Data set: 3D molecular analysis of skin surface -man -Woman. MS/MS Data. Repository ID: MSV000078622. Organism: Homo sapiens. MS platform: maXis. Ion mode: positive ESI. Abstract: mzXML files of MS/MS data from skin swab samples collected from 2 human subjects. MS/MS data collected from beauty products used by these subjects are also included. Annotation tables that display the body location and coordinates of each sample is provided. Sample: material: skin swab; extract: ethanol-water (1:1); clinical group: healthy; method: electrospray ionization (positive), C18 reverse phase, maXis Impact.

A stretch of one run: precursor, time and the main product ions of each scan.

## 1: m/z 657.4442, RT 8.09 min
{"mz": [147.1247, 229.0554, 266.1252, 282.9285, 283.2600, 285.2634, 293.1395, 314.2208, 315.1918, 325.2064, 327.2253, 327.9760, 329.2208, 338.2158, 351.2378, 356.9944, 367.2774, 375.1962, 377.1843, 389.8084, 427.3584, 453.1771, 517.9315, 518.0629, 518.2939, 518.3368, 518.8514, 574.3088, 611.4360, 642.4209, 649.3558, 654.3866, 654.4281, 654.5546, 655.4023, 655.4457],
 "intensity": [63, 43, 45, 46, 51, 46, 61, 45, 49, 48, 58, 45, 55, 48, 78, 70, 78, 48, 49, 54, 100, 42, 49, 45, 42, 67, 58, 42, 60, 64, 49, 54, 49, 61, 61, 43]}

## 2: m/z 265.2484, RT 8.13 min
{"mz": [76.0706, 95.0848, 109.1037, 111.1044, 121.1013, 125.0925, 135.1206, 136.1243, 139.0565, 139.1154, 141.1107, 143.1418, 149.1351, 151.1494, 153.0813, 153.1232, 175.1418, 177.1652, 180.9845, 192.1788, 205.1917, 213.8369, 219.8066, 229.1970, 231.2142, 242.8638, 246.1160, 247.2429, 248.2437, 252.1444, 263.1228, 263.1949, 265.2523],
 "intensity": [4, 21, 14, 21, 38, 17, 16, 17, 8, 20, 17, 20, 17, 10, 9, 17, 18, 19, 5, 14, 13, 13, 22, 18, 16, 4, 12, 32, 17, 13, 27, 17, 100]}

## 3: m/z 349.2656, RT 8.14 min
{"mz": [96.0928, 131.0840, 132.9913, 160.1523, 170.9319, 204.9067, 213.9824, 214.2433, 258.3098, 269.2513, 288.2935, 306.2491, 306.2840, 319.0125, 326.7516, 332.6677, 337.1113, 343.3191, 347.1466, 347.2545],
 "intensity": [13, 16, 21, 11, 20, 19, 14, 23, 15, 16, 19, 22, 20, 18, 23, 16, 18, 14, 18, 100]}

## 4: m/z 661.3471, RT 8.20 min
{"mz": [118.0639, 126.0649, 136.0893, 142.9393, 149.0206, 189.8268, 209.1880, 229.2028, 237.0735, 239.0912, 243.1336, 265.1053, 284.2690, 301.2158, 309.1235, 310.1343, 321.0453, 339.1129, 341.0656, 341.1942, 343.3336, 349.2745, 485.3314, 541.4009, 552.3759, 557.4029, 575.3486, 581.4612, 618.4391, 620.4850, 655.8991, 657.9141, 658.4111, 658.4808, 659.0887, 659.4517],
 "intensity": [38, 42, 55, 50, 51, 38, 43, 38, 39, 36, 52, 46, 47, 44, 50, 42, 48, 42, 38, 41, 43, 75, 49, 100, 46, 46, 57, 36, 39, 44, 43, 48, 67, 67, 53, 48]}

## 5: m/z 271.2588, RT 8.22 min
{"mz": [103.0752, 109.1080, 115.0814, 123.1148, 128.9801, 135.1217, 137.0268, 155.1469, 159.1313, 171.1402, 173.1562, 181.0944, 201.9290, 235.2384, 256.8723, 269.1404],
 "intensity": [63, 52, 65, 20, 49, 57, 39, 33, 35, 46, 100, 22, 65, 38, 34, 46]}

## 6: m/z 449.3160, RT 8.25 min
{"mz": [200.9881, 223.7873, 230.8752, 242.9257, 243.9381, 250.0155, 263.0365, 283.0891, 308.2480, 326.2731, 333.9575, 381.2972, 383.2071, 390.3271, 393.4081, 394.0479, 410.3405, 413.0746, 415.2335, 419.3643, 425.2336, 440.8182, 441.3031, 444.1299, 447.2013, 447.2534, 447.3011, 447.3571, 447.3950, 449.3211],
 "intensity": [12, 24, 9, 12, 20, 16, 16, 11, 14, 12, 14, 29, 15, 10, 12, 14, 13, 13, 15, 10, 7, 10, 17, 7, 11, 21, 17, 13, 7, 100]}

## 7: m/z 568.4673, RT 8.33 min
{"mz": [135.1022, 177.1139, 178.1098, 221.1363, 222.1797, 225.2639, 226.9491, 294.9280, 309.1884, 313.3003, 314.3181, 317.9258, 327.2003, 329.2138, 339.2821, 362.9210, 419.3772, 430.9342, 467.2889, 472.9508, 481.0927, 493.6636, 499.3269, 507.4236, 527.2729, 541.2766, 542.6342, 551.4509, 552.4460, 552.5311, 553.4532, 554.2448, 563.5849, 564.3080, 565.4016, 566.4282],
 "intensity": [12, 14, 13, 22, 13, 12, 12, 13, 27, 17, 17, 17, 34, 12, 16, 12, 14, 12, 11, 17, 11, 11, 15, 13, 15, 12, 14, 100, 54, 14, 25, 11, 11, 12, 13, 12]}

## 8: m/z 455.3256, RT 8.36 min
{"mz": [121.9647, 136.0779, 198.9309, 245.3018, 313.1986, 320.8567, 326.1872, 349.6693, 354.1198, 385.2323, 387.2546, 393.2190, 395.3373, 397.9654, 410.3450, 413.2692, 422.3454, 447.9892, 449.6843, 452.3345, 453.1900, 453.2366, 453.3365, 453.7876],
 "intensity": [23, 34, 19, 24, 23, 19, 17, 17, 19, 19, 19, 22, 27, 24, 16, 16, 25, 14, 19, 12, 20, 27, 100, 12]}

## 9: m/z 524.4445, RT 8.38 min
{"mz": [133.0902, 134.0885, 177.1150, 178.1151, 186.8852, 221.1366, 225.2668, 247.0976, 252.0308, 278.9788, 283.1611, 284.1688, 285.1829, 311.2785, 313.3069, 320.8711, 341.1433, 357.3378, 387.2195, 423.3073, 441.3497, 451.2897, 455.2353, 463.3776, 469.5418, 507.4206, 507.4855, 508.4217, 509.3839, 509.4472, 510.4131, 516.5015, 521.5437, 522.3622],
 "intensity": [80, 29, 33, 33, 33, 26, 37, 44, 24, 24, 29, 31, 48, 28, 100, 39, 38, 30, 31, 28, 25, 41, 25, 27, 35, 79, 37, 73, 25, 37, 29, 34, 34, 29]}

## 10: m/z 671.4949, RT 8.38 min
{"mz": [177.1336, 187.1601, 189.1641, 203.1470, 216.8248, 226.9577, 256.8438, 279.1783, 283.2703, 311.2975, 337.0969, 338.0916, 355.2782, 365.1257, 371.1517, 376.2304, 405.8299, 430.9417, 436.1801, 463.2105, 469.3607, 550.4512, 554.7603, 605.3833, 651.5037, 655.4465, 655.5077, 655.6860, 668.4257, 668.5046, 668.6070, 668.7362, 669.0605, 669.4603, 669.5394, 669.6185],
 "intensity": [72, 84, 56, 96, 82, 96, 70, 70, 98, 64, 56, 66, 64, 88, 74, 80, 80, 94, 74, 64, 66, 58, 60, 58, 62, 64, 60, 88, 74, 66, 62, 68, 86, 100, 64, 98]}

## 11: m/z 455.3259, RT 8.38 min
{"mz": [227.9604, 252.8815, 297.2466, 306.1452, 306.2842, 392.2843, 433.3083, 435.3740, 436.3463, 449.5030, 453.3339],
 "intensity": [12, 11, 7, 17, 14, 3, 11, 19, 10, 5, 100]}

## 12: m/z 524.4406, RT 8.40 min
{"mz": [97.1043, 143.1063, 159.0763, 170.9738, 223.1391, 245.1057, 265.1913, 283.1713, 284.1790, 298.3425, 313.3081, 347.2139, 353.7569, 388.2583, 430.6694, 433.9676, 455.2563, 458.3020, 458.3787, 459.8329, 463.3950, 480.0327, 481.2589, 487.2198, 505.3628, 507.3513, 507.4183, 508.4219, 508.9126, 516.4521, 521.3441, 522.3353, 522.6126, 524.4426],
 "intensity": [18, 23, 24, 13, 27, 15, 17, 36, 21, 18, 23, 19, 23, 26, 15, 19, 18, 19, 14, 20, 8, 21, 23, 26, 13, 16, 100, 32, 6, 15, 21, 12, 15, 47]}

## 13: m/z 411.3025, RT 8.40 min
{"mz": [135.1139, 157.0993, 159.1039, 217.1973, 219.2053, 238.2646, 298.3562, 299.1406, 317.1210, 337.2799, 341.2391, 342.2325, 365.7423, 370.1289, 382.0477, 385.3423, 409.1971, 409.2937],
 "intensity": [78, 86, 59, 88, 67, 63, 51, 25, 51, 80, 78, 59, 29, 59, 94, 45, 100, 71]}

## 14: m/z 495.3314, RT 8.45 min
{"mz": [109.0995, 119.0435, 142.9394, 154.1025, 226.9503, 250.2139, 253.1378, 261.0938, 294.9346, 297.2532, 303.8644, 331.1955, 355.2516, 362.9232, 363.0025, 381.2986, 404.4275, 408.1585, 425.1189, 430.3384, 430.9179, 450.7990, 451.3908, 454.3345, 471.3372, 477.3583, 485.3449, 486.3496, 487.2981, 492.2888, 492.3948, 493.2210, 493.3521, 493.4509, 495.3377],
 "intensity": [9, 9, 7, 15, 8, 15, 11, 8, 11, 11, 8, 11, 10, 22, 10, 8, 9, 8, 8, 10, 8, 7, 7, 7, 9, 8, 10, 9, 12, 8, 13, 10, 20, 7, 100]}

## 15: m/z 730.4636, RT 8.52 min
{"mz": [133.0808, 217.9426, 243.1554, 257.1912, 305.1876, 353.2885, 395.3330, 465.2168, 505.3439, 518.2846, 547.3728, 600.2174, 607.8483, 615.6706, 664.9526, 676.5298, 684.7756, 686.4590, 694.4364, 694.9118, 705.8096, 705.9418, 719.4933, 728.0027, 728.4290, 728.5023, 730.4726],
 "intensity": [4, 4, 4, 4, 3, 4, 4, 4, 4, 4, 4, 4, 4, 4, 4, 5, 5, 4, 4, 4, 4, 4, 5, 18, 5, 5, 100]}

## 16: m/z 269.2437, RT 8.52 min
{"mz": [97.0786, 109.1015, 111.0855, 111.1148, 116.0184, 121.1010, 121.1242, 129.0908, 130.8379, 135.1206, 137.1339, 168.2053, 172.9806, 181.0648, 183.1032, 199.1750, 205.1967, 206.1964, 212.8338, 213.1882, 223.2164, 224.2057, 229.1426, 267.1553, 267.1879],
 "intensity": [28, 26, 28, 16, 4, 26, 6, 30, 28, 24, 28, 25, 23, 23, 23, 34, 100, 20, 29, 19, 39, 19, 25, 22, 19]}

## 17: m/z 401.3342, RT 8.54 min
{"mz": [105.0778, 136.1151, 157.1067, 159.1138, 213.8021, 259.2384, 268.9577, 285.7680, 310.3065, 315.2697, 316.0229, 353.3225, 383.3301, 394.1314, 399.2212, 399.3127, 399.3405],
 "intensity": [85, 53, 65, 66, 48, 32, 60, 19, 44, 60, 44, 53, 52, 60, 42, 56, 100]}

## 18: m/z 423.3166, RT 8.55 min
{"mz": [131.0795, 158.9657, 175.1630, 177.1071, 226.9548, 316.3804, 342.1918, 343.7436, 353.3113, 375.3430, 383.2972, 385.2441, 400.2399, 402.2493, 405.3409, 421.3399, 421.3808, 421.4380],
 "intensity": [9, 51, 33, 45, 47, 36, 57, 25, 35, 53, 43, 24, 32, 11, 64, 100, 47, 11]}

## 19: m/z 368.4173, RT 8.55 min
{"mz": [106.0752, 136.9616, 146.9748, 163.0367, 183.0307, 225.8138, 253.0018, 268.2661, 352.7205, 364.8671, 365.1333, 366.1421, 368.4204],
 "intensity": [18, 16, 17, 19, 22, 23, 9, 19, 24, 4, 20, 38, 100]}

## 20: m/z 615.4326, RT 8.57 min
{"mz": [143.9121, 194.0931, 204.0815, 245.0745, 256.3146, 270.9788, 282.2864, 288.9464, 312.0903, 319.2191, 319.9200, 329.2416, 330.2442, 330.2729, 331.2502, 337.0971, 339.2382, 358.0787, 378.8449, 409.3420, 413.0915, 425.3575, 465.2219, 489.3395, 544.2908, 547.1317, 547.3831, 594.4880, 596.4308, 609.4108, 612.4609, 613.4160, 613.4341, 613.4420, 613.4878, 615.4390],
 "intensity": [15, 21, 10, 8, 7, 8, 8, 11, 7, 10, 11, 73, 26, 12, 9, 15, 8, 9, 9, 9, 13, 9, 7, 10, 11, 7, 7, 9, 12, 12, 7, 17, 15, 8, 9, 100]}

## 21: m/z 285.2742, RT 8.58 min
{"mz": [97.0631, 101.0545, 103.0773, 111.1171, 121.1003, 125.0971, 125.1305, 131.1023, 135.1132, 177.1601, 217.0887, 283.0359],
 "intensity": [64, 89, 42, 75, 75, 85, 71, 64, 85, 13, 58, 100]}

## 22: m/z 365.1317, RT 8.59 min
{"mz": [113.1298, 129.0774, 158.9646, 160.8560, 184.8800, 188.7838, 193.8686, 213.1391, 226.9540, 243.1048, 248.0654, 268.8664, 301.0540, 310.2050, 322.7564, 323.9666, 328.3838, 342.2361, 344.6890, 350.1498, 363.1698, 363.2153, 363.2846, 365.1357],
 "intensity": [3, 2, 2, 3, 4, 2, 3, 3, 4, 4, 2, 3, 3, 4, 4, 3, 4, 3, 4, 4, 3, 3, 4, 100]}

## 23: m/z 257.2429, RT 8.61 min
{"mz": [115.0962, 157.0865, 159.0006, 191.1729, 195.1506, 220.0661, 221.9687, 229.1274, 229.2162, 230.2284, 231.9803, 235.8951, 238.2241, 239.1712, 247.1910, 247.2314, 248.2185, 255.1301, 257.2433],
 "intensity": [6, 18, 5, 19, 15, 12, 4, 16, 100, 17, 15, 17, 23, 17, 23, 39, 20, 16, 32]}

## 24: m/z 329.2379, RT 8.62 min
{"mz": [149.0595, 163.1432, 214.1103, 257.2677, 263.2398, 267.7248, 270.2808, 285.2732, 286.2826, 305.0344, 310.0782, 326.1903, 329.2421],
 "intensity": [19, 16, 18, 24, 13, 16, 13, 14, 17, 8, 20, 4, 100]}

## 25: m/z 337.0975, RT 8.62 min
{"mz": [135.1136, 171.1061, 175.1442, 189.1446, 200.0298, 219.8241, 238.9158, 241.2225, 254.7678, 268.2885, 279.1811, 303.2988, 330.7317, 335.1259, 335.1660, 335.2024],
 "intensity": [48, 98, 85, 61, 85, 76, 72, 72, 91, 83, 67, 76, 59, 100, 63, 41]}

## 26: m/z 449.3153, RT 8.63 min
{"mz": [178.1678, 236.2192, 261.0291, 301.3331, 318.8912, 361.1690, 368.8386, 369.2745, 381.3058, 381.4011, 394.3440, 409.2162, 438.5392, 446.2755, 447.2599, 447.3153, 447.3736, 447.4957],
 "intensity": [36, 55, 100, 53, 85, 75, 44, 69, 73, 62, 40, 64, 22, 47, 49, 80, 80, 75]}

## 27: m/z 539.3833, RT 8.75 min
{"mz": [122.0991, 163.0751, 169.0457, 195.1068, 200.9491, 209.1109, 215.8971, 261.1105, 268.9595, 269.9513, 283.1837, 321.2852, 332.9916, 336.9242, 336.9659, 351.3020, 386.9695, 406.9099, 411.3543, 458.5027, 461.9056, 475.3308, 534.9014, 535.5323, 536.3893, 537.3133, 537.3586, 537.4131],
 "intensity": [54, 100, 75, 36, 29, 82, 11, 75, 75, 64, 55, 59, 38, 57, 20, 36, 41, 61, 86, 14, 57, 57, 16, 38, 89, 89, 61, 84]}

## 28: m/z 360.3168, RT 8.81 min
{"mz": [115.0517, 158.9642, 226.9536, 252.7140, 267.2632, 282.8018, 314.9521, 322.8531, 360.3218],
 "intensity": [7, 23, 13, 6, 7, 6, 7, 6, 100]}

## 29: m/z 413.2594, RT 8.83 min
{"mz": [81.9972, 117.0650, 119.0915, 141.1557, 145.0988, 146.8133, 161.1287, 182.1944, 199.1472, 201.0194, 241.1920, 247.2385, 255.2164, 258.1597, 261.2656, 270.8379, 301.1409, 302.2051, 303.2821, 306.8488, 312.2978, 318.3164, 339.9864, 349.9227, 354.2586, 356.3445, 358.3348, 382.8221, 395.4167, 396.3712, 396.4227, 409.0722, 411.2166, 411.3467],
 "intensity": [5, 6, 9, 7, 8, 8, 9, 8, 7, 6, 8, 8, 6, 5, 8, 6, 6, 6, 5, 5, 7, 6, 5, 6, 7, 7, 5, 5, 7, 8, 7, 6, 5, 100]}

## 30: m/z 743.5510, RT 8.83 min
{"mz": [90.9903, 112.0864, 136.9780, 165.0813, 217.1767, 255.2705, 271.2508, 317.0925, 363.7959, 373.3138, 381.3204, 388.8584, 433.2339, 435.3409, 445.4738, 469.2832, 472.8990, 485.3104, 524.2473, 540.8970, 583.6144, 634.8618, 675.4442, 676.8777, 677.4651, 681.7177, 698.1591, 714.5039, 739.5380, 740.4151, 740.5903, 741.4120, 742.0245],
 "intensity": [58, 45, 59, 45, 75, 84, 74, 48, 82, 100, 66, 47, 55, 73, 60, 45, 60, 52, 53, 52, 47, 86, 66, 44, 60, 45, 48, 56, 52, 47, 48, 59, 64]}

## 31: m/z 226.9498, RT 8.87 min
{"mz": [140.9996, 142.9871, 143.9597, 158.9623, 159.9660, 184.9908, 186.9831, 193.1707, 207.1551, 211.1618, 225.1413, 225.1950],
 "intensity": [32, 18, 30, 100, 35, 34, 10, 36, 47, 31, 39, 37]}

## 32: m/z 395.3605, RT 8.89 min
{"mz": [95.0811, 117.0714, 119.0893, 121.0237, 125.1684, 133.0994, 145.1013, 153.1603, 159.1114, 201.1606, 213.1711, 215.1780, 226.9519, 227.2008, 275.2614, 286.2596, 289.2916, 297.2605, 313.7980, 326.2881, 327.3135, 330.3199, 348.9517, 351.4322, 357.1603, 360.9128, 369.8111, 372.8256, 393.0931, 393.2860, 393.3077, 393.3370, 393.8471],
 "intensity": [69, 69, 81, 40, 81, 90, 92, 81, 50, 60, 96, 69, 69, 90, 100, 44, 77, 67, 62, 50, 65, 40, 67, 58, 75, 62, 58, 81, 60, 65, 92, 54, 81]}

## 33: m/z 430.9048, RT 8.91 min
{"mz": [90.9769, 97.0649, 107.9529, 117.0670, 131.9399, 158.9624, 177.1308, 202.9285, 212.7672, 219.1756, 226.9486, 227.0416, 227.9542, 228.9590, 252.8877, 294.9415, 300.2462, 311.2848, 330.2472, 353.3822, 360.3265, 362.9349, 365.1309, 390.3116, 411.3656, 415.1608, 415.3555, 423.7904, 428.3132, 428.3671, 429.2739, 429.3289],
 "intensity": [17, 16, 15, 6, 10, 20, 14, 19, 14, 12, 100, 20, 12, 16, 16, 18, 5, 12, 16, 13, 15, 16, 13, 12, 13, 17, 18, 11, 13, 12, 10, 13]}

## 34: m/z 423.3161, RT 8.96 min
{"mz": [243.9383, 288.9225, 334.3835, 352.8961, 357.2667, 372.8253, 406.2268, 421.2131, 421.3847, 423.3212],
 "intensity": [21, 5, 24, 17, 22, 23, 26, 23, 20, 100]}

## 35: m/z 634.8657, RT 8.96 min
{"mz": [95.0907, 95.1043, 158.9606, 162.0951, 201.1971, 215.0932, 226.9504, 229.7639, 277.1035, 283.2534, 294.9412, 348.3307, 362.9319, 365.1255, 368.7169, 395.1870, 430.9102, 431.9296, 432.9146, 433.9340, 440.3883, 450.1402, 498.9128, 566.3853, 604.4041, 615.4193, 617.0695, 617.5591, 631.4217, 631.5208, 631.9060, 632.3964, 632.4393, 632.5671, 632.9421, 633.3378],
 "intensity": [28, 4, 26, 9, 19, 16, 71, 9, 29, 25, 22, 15, 100, 21, 9, 29, 48, 5, 10, 15, 14, 19, 17, 10, 31, 16, 23, 19, 27, 22, 21, 7, 46, 17, 30, 22]}

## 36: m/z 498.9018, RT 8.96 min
{"mz": [158.9682, 174.1528, 226.9506, 227.2726, 227.9633, 241.2104, 252.8783, 294.9416, 295.8721, 302.2118, 355.2630, 360.0207, 362.9237, 367.9835, 385.2596, 398.0051, 425.0781, 427.3051, 429.3441, 430.9250, 431.3383, 451.2134, 451.3234, 455.3619, 472.8770, 482.3680, 497.3491],
 "intensity": [15, 3, 100, 6, 17, 17, 12, 22, 14, 20, 12, 8, 28, 4, 16, 8, 8, 9, 11, 13, 12, 10, 6, 9, 8, 10, 16]}

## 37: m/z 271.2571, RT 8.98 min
{"mz": [103.0794, 117.0913, 123.1172, 133.9827, 139.1483, 154.9613, 177.1602, 184.8855, 187.1794, 209.9203, 229.2124, 242.8177, 243.2340, 261.2423, 262.2404],
 "intensity": [35, 17, 17, 21, 16, 24, 20, 18, 17, 15, 14, 22, 100, 51, 19]}

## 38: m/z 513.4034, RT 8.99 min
{"mz": [90.8840, 168.1101, 173.1276, 188.1227, 209.1225, 226.9548, 239.9265, 241.1922, 242.9253, 243.9404, 246.9039, 249.9468, 252.2681, 255.1562, 261.1360, 306.9048, 312.0447, 413.7513, 425.9572, 428.0588, 442.7268, 452.2166, 476.1857, 491.0230, 493.3456, 510.3370, 510.9262, 513.4103],
 "intensity": [5, 4, 2, 4, 3, 3, 2, 4, 7, 4, 3, 4, 2, 2, 4, 3, 4, 2, 4, 2, 5, 2, 4, 2, 3, 4, 5, 100]}

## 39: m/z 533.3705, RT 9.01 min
{"mz": [76.9290, 109.0644, 181.1724, 226.9521, 249.1043, 253.2649, 278.2482, 282.2766, 323.8804, 339.1505, 350.1837, 366.1461, 398.9156, 406.2315, 465.3682, 469.2621, 491.5923, 491.7776, 494.7792, 515.3719, 530.3263, 530.3827, 530.4409, 531.3258, 531.3750, 531.4147, 531.4332, 531.8579],
 "intensity": [44, 45, 58, 100, 53, 51, 53, 33, 14, 23, 51, 28, 27, 62, 74, 40, 26, 17, 24, 41, 24, 32, 45, 33, 60, 35, 54, 58]}

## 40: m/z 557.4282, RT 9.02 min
{"mz": [79.0769, 155.0824, 191.1015, 216.9126, 252.8940, 284.9878, 335.3667, 374.7568, 394.2220, 407.1498, 425.0409, 454.9371, 456.4327, 465.2385, 466.2694, 469.3560, 479.7137, 487.0214, 491.3530, 491.4060, 508.1085, 533.8006, 535.8489, 540.8270, 550.8804, 554.3880, 554.8655, 555.3413, 555.4237, 555.4685],
 "intensity": [61, 80, 75, 66, 96, 25, 59, 50, 70, 55, 63, 70, 71, 89, 54, 50, 46, 59, 41, 55, 43, 43, 55, 100, 54, 64, 59, 41, 64, 100]}
